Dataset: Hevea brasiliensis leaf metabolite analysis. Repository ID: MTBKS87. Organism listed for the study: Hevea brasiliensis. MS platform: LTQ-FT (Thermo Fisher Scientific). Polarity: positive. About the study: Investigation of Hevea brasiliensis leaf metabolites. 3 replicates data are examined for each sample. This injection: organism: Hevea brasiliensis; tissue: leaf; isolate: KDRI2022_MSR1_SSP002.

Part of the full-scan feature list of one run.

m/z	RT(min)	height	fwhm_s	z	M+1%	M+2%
463.001	7.93	9.6e3	7	-	-	-
304.641	7.93	9.3e3	21	2	52	-
309.004	7.93	6.1e3	8	-	-	-
304.634	7.93	6.0e3	18	-	-	-
377.042	7.95	2.2e4	16	-	-	-
811.920	7.95	1.1e4	15	-	-	-
553.261	7.95	7.5e3	11	-	-	-
483.029	7.98	1.2e4	9	-	-	-
249.206	7.98	1.0e4	8	1	16	-
249.206	8.11	7.6e3	6	-	-	-
271.188	8.13	1.5e4	8	-	-	-
525.040	8.13	5.8e3	12	-	-	-
469.354	8.16	1.2e4	25	-	-	-
249.206	8.21	9.9e3	27	-	-	-
266.233	8.21	7.5e3	51	-	-	-
818.984	8.21	6.4e3	46	-	-	-
814.989	8.26	1.4e4	34	1	36	95
812.993	8.26	5.6e3	17	-	-	-
271.188	8.31	1.5e4	36	-	-	-
308.091	8.31	1.1e4	11	-	-	-
379.038	8.31	1.0e4	6	-	-	-
553.262	8.44	7.0e3	21	-	-	-
843.456	8.44	5.8e3	19	1	46	-
1124.683	8.47	2.6e4	90	-	-	-
377.042	8.47	1.9e4	19	-	-	-
821.406	8.47	1.1e4	60	2	78	-
1119.726	8.47	1.0e4	73	-	-	-
304.634	8.47	6.2e3	42	-	-	-
305.142	8.47	5.3e3	19	-	-	-
540.947	8.47	5.3e3	46	-	-	-
379.039	8.50	1.3e4	11	-	-	-
215.016	8.55	6.8e3	10	-	-	-
553.596	8.55	6.7e3	13	-	-	-
811.376	8.55	5.7e3	121	-	-	-
380.032	8.58	3.4e4	21	1	15	12
469.354	8.58	1.6e4	21	1	29	-
249.206	8.58	9.1e3	16	-	-	-
304.641	8.58	9.1e3	44	2	53	-
313.034	8.58	6.5e3	14	-	-	-
304.635	8.58	6.0e3	11	-	-	-
